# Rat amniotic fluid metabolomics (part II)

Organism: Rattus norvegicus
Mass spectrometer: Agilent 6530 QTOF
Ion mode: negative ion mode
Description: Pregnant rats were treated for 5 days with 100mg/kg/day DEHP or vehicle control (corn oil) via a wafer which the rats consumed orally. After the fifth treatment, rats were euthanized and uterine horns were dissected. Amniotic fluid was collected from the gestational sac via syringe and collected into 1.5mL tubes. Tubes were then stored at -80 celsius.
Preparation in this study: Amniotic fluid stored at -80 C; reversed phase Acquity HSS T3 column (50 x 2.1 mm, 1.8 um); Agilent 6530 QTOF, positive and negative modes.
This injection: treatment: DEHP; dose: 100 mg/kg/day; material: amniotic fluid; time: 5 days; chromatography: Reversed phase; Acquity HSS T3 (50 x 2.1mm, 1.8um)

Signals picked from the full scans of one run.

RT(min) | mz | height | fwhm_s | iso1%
27.37 | 245.892 | 1.1e3 | 6 | -
27.37 | 300.900 | 1.1e3 | 41 | -
27.38 | 550.863 | 9.9e2 | 11 | -
27.40 | 173.928 | 2.5e3 | 10 | -
27.40 | 805.984 | 9.4e2 | 5 | -
27.41 | 268.856 | 9.8e2 | 9 | -
27.42 | 222.844 | 1.2e3 | 6 | -
27.44 | 248.963 | 1.6e3 | 11 | -
27.44 | 197.812 | 1.1e3 | 2 | -
27.44 | 465.302 | 9.2e2 | 12 | 49
27.45 | 209.834 | 1.2e3 | 17 | -
27.46 | 173.926 | 2.2e3 | 6 | -
27.46 | 271.836 | 9.7e2 | 37 | -
27.46 | 207.924 | 9.4e2 | 5 | -
27.48 | 285.878 | 1.6e3 | 59 | -
27.48 | 189.914 | 1.0e3 | 7 | -
27.50 | 158.892 | 1.2e3 | 69 | -
27.50 | 117.025 | 9.3e2 | 102 | -
27.51 | 201.882 | 2.6e3 | 22 | -
27.51 | 146.926 | 2.2e3 | 3 | -
27.51 | 232.914 | 1.4e3 | 29 | -
27.51 | 222.840 | 1.2e3 | 10 | -
27.52 | 190.903 | 1.2e3 | 13 | -
27.53 | 232.910 | 1.3e3 | 8 | -
27.53 | 198.863 | 1.0e3 | 14 | -
27.54 | 692.621 | 3.5e3 | 7 | 48
27.54 | 346.901 | 9.6e2 | 30 | -
27.54 | 159.947 | 9.5e2 | 19 | -
27.54 | 682.592 | 4.0e3 | 7 | 55
27.54 | 780.572 | 2.3e3 | 6 | 31
27.57 | 189.918 | 1.1e3 | 4 | -
27.58 | 260.900 | 1.6e3 | 39 | 18
27.59 | 231.870 | 1.6e3 | 47 | -
27.59 | 166.924 | 1.6e3 | 206 | -
27.59 | 883.537 | 1.3e3 | 60 | -
27.60 | 209.836 | 1.0e3 | 4 | -
27.61 | 291.788 | 1.0e3 | 27 | -
27.62 | 298.861 | 1.1e3 | 13 | -
27.64 | 248.962 | 2.5e3 | 20 | -
27.66 | 271.834 | 1.1e3 | 4 | -
27.66 | 289.831 | 9.8e2 | 9 | -
27.68 | 246.887 | 9.7e2 | 14 | -
27.69 | 159.947 | 1.1e3 | 11 | -
27.72 | 184.908 | 9.4e2 | 5 | -
27.73 | 328.890 | 1.0e3 | 83 | -
27.74 | 287.834 | 1.4e3 | 11 | -
27.74 | 219.835 | 9.8e2 | 13 | -
27.75 | 372.901 | 1.4e3 | 33 | -
27.76 | 142.929 | 2.5e3 | 250 | -
27.77 | 197.808 | 1.7e3 | 12 | -
27.77 | 169.834 | 1.1e3 | 13 | -
27.78 | 227.201 | 1.3e3 | 75 | -
27.78 | 115.953 | 1.2e3 | 33 | -
27.78 | 180.973 | 1.1e3 | 11 | -
27.79 | 928.681 | 1.4e3 | 10 | 36
27.79 | 207.922 | 1.1e3 | 8 | -
27.79 | 201.885 | 2.7e3 | 28 | -
27.79 | 209.834 | 1.4e3 | 80 | -
27.79 | 945.641 | 1.2e3 | 12 | -
27.80 | 849.663 | 2.1e3 | 9 | -
27.80 | 203.885 | 1.9e3 | 131 | -
27.80 | 159.946 | 1.3e3 | 4 | -
27.80 | 851.665 | 1.0e3 | 11 | 60
27.81 | 173.928 | 3.5e3 | 38 | -
27.81 | 195.812 | 1.5e3 | 15 | -
27.81 | 293.783 | 9.5e2 | 31 | -
27.82 | 271.836 | 1.3e3 | 10 | -
27.82 | 989.649 | 1.1e3 | 10 | -
27.82 | 195.850 | 1.1e3 | 10 | -
27.82 | 270.852 | 9.6e2 | 22 | -
27.82 | 219.838 | 9.6e2 | 10 | -
27.83 | 927.678 | 2.3e3 | 10 | -
27.83 | 995.666 | 9.7e2 | 12 | 59
27.84 | 245.893 | 1.2e3 | 115 | -
27.84 | 850.669 | 1.1e3 | 12 | -
27.84 | 917.653 | 9.4e2 | 8 | 47
27.84 | 956.979 | 1.2e3 | 11 | -
27.85 | 291.787 | 9.4e2 | 26 | -
27.87 | 779.569 | 1.5e3 | 8 | 39
27.88 | 130.878 | 1.3e3 | 73 | -
27.89 | 132.869 | 2.7e3 | 203 | -
27.89 | 682.591 | 1.1e3 | 9 | -
27.89 | 269.840 | 1.4e3 | 24 | -
27.89 | 287.836 | 1.4e3 | 37 | -
27.89 | 189.915 | 1.1e3 | 8 | -
27.90 | 778.567 | 2.5e3 | 7 | -
27.91 | 138.894 | 1.4e3 | 38 | -
27.93 | 159.947 | 9.6e2 | 18 | -
27.94 | 172.870 | 1.2e3 | 21 | -
27.94 | 268.855 | 1.1e3 | 8 | -
27.94 | 246.890 | 9.8e2 | 12 | -
27.95 | 171.138 | 1.1e3 | 24 | -
27.95 | 174.879 | 9.3e2 | 8 | -
27.98 | 102.938 | 4.4e3 | 18 | -
28.01 | 310.930 | 1.8e3 | 120 | -
28.01 | 195.810 | 1.1e3 | 7 | -
28.01 | 222.845 | 1.1e3 | 9 | -
28.04 | 271.836 | 1.1e3 | 23 | -
28.05 | 132.872 | 2.1e3 | 4 | -
28.05 | 246.887 | 1.0e3 | 6 | -
28.07 | 184.910 | 1.1e3 | 11 | -
28.08 | 190.902 | 9.5e2 | 17 | -
28.09 | 956.975 | 3.4e3 | 3 | -
28.09 | 248.963 | 2.2e3 | 86 | -
28.09 | 149.994 | 1.6e3 | 4 | -
28.09 | 190.909 | 9.8e2 | 6 | -
28.09 | 805.985 | 9.6e2 | 2 | -
28.10 | 218.960 | 2.8e3 | 9 | -
28.10 | 983.998 | 1.9e3 | 3 | -
28.11 | 883.534 | 1.3e3 | 18 | -
28.11 | 222.841 | 1.2e3 | 5 | -
28.11 | 219.836 | 1.1e3 | 11 | -
28.12 | 260.901 | 1.5e3 | 47 | -
28.12 | 796.579 | 1.1e3 | 7 | 67
28.12 | 189.911 | 1.1e3 | 11 | -
28.14 | 298.860 | 1.2e3 | 26 | -
28.14 | 222.844 | 1.1e3 | 4 | -
28.14 | 246.890 | 1.0e3 | 10 | -
28.15 | 300.899 | 9.5e2 | 27 | -
28.17 | 372.900 | 1.3e3 | 29 | -
28.18 | 780.584 | 2.1e3 | 8 | -
28.18 | 219.838 | 1.1e3 | 10 | -
28.19 | 378.918 | 1.4e3 | 100 | -
28.19 | 310.932 | 1.3e3 | 3 | -
28.19 | 226.979 | 9.9e2 | 11 | -
28.20 | 781.585 | 1.2e3 | 9 | 44
28.21 | 259.872 | 1.4e3 | 30 | -
28.22 | 883.535 | 1.3e3 | 26 | -
28.23 | 102.938 | 4.5e3 | 13 | -
28.23 | 766.566 | 1.2e3 | 7 | 56
28.23 | 184.907 | 1.0e3 | 8 | -
28.24 | 159.947 | 1.1e3 | 12 | -
28.24 | 138.893 | 9.8e2 | 2 | -
28.25 | 202.865 | 9.5e2 | 6 | -
28.28 | 417.241 | 2.2e3 | 46 | 26
28.29 | 285.878 | 1.4e3 | 48 | -
28.30 | 414.888 | 1.2e3 | 67 | -
28.30 | 215.871 | 1.0e3 | 23 | -
28.31 | 201.884 | 2.4e3 | 19 | -
28.31 | 189.915 | 9.9e2 | 13 | -
28.35 | 508.873 | 9.5e2 | 40 | -
28.37 | 102.938 | 4.1e3 | 6 | -
28.37 | 219.835 | 9.8e2 | 9 | -
28.40 | 346.900 | 1.0e3 | 29 | -
28.42 | 172.870 | 9.3e2 | 14 | -
28.43 | 222.841 | 1.1e3 | 14 | -
28.46 | 102.938 | 3.9e3 | 4 | -
28.46 | 180.973 | 1.0e3 | 27 | -
28.46 | 300.901 | 9.5e2 | 19 | -
28.48 | 222.840 | 1.1e3 | 6 | -
28.48 | 174.878 | 1.0e3 | 48 | -
28.50 | 278.909 | 9.8e2 | 3 | -
28.53 | 956.976 | 1.5e3 | 12 | -
28.54 | 102.953 | 2.5e3 | 9 | -
28.54 | 414.888 | 1.2e3 | 54 | -
28.55 | 201.884 | 2.6e3 | 13 | -
28.55 | 249.843 | 1.4e3 | 21 | -
28.55 | 227.202 | 1.0e3 | 15 | -
28.55 | 184.908 | 1.0e3 | 6 | -
28.55 | 269.841 | 1.1e3 | 34 | -
28.56 | 102.933 | 3.6e3 | 9 | -
28.56 | 173.928 | 2.6e3 | 16 | -
28.56 | 298.862 | 1.0e3 | 29 | -
28.58 | 287.834 | 1.2e3 | 5 | -
28.58 | 209.837 | 1.1e3 | 5 | -
28.60 | 138.895 | 1.3e3 | 29 | -
28.61 | 189.913 | 1.0e3 | 12 | -
28.61 | 289.832 | 1.0e3 | 68 | -
28.61 | 162.932 | 9.3e2 | 47 | -
28.64 | 259.872 | 1.4e3 | 12 | -
28.65 | 883.536 | 1.0e3 | 27 | -
28.65 | 983.986 | 9.5e2 | 3 | -
28.65 | 222.841 | 9.5e2 | 13 | -
28.66 | 379.268 | 2.0e3 | 103 | -
28.67 | 956.976 | 1.1e3 | 7 | -
28.67 | 260.904 | 1.1e3 | 5 | -
28.71 | 256.235 | 9.4e2 | 19 | -
28.72 | 287.837 | 1.3e3 | 15 | -
28.74 | 956.982 | 1.1e3 | 4 | -
28.74 | 190.902 | 1.1e3 | 36 | -
28.75 | 173.957 | 1.1e3 | 6 | -
28.75 | 278.906 | 1.0e3 | 7 | -
28.75 | 195.850 | 9.9e2 | 9 | -
28.76 | 508.874 | 9.9e2 | 49 | -
28.77 | 102.933 | 3.5e3 | 4 | -
28.78 | 346.901 | 1.1e3 | 22 | -
28.80 | 192.929 | 9.7e2 | 4 | -
28.86 | 227.201 | 1.1e3 | 19 | -
28.88 | 269.840 | 1.1e3 | 20 | -
28.89 | 300.901 | 1.1e3 | 22 | -
28.89 | 278.906 | 9.7e2 | 9 | -
28.90 | 219.837 | 9.9e2 | 13 | -
28.91 | 102.952 | 2.8e3 | 4 | -
28.91 | 249.844 | 1.7e3 | 45 | -
28.91 | 172.870 | 1.1e3 | 59 | -
28.95 | 180.971 | 9.8e2 | 9 | -
28.95 | 92.928 | 9.5e2 | 9 | -
28.96 | 102.940 | 3.7e3 | 12 | -
28.96 | 246.889 | 1.1e3 | 8 | -
28.98 | 285.881 | 1.2e3 | 7 | -
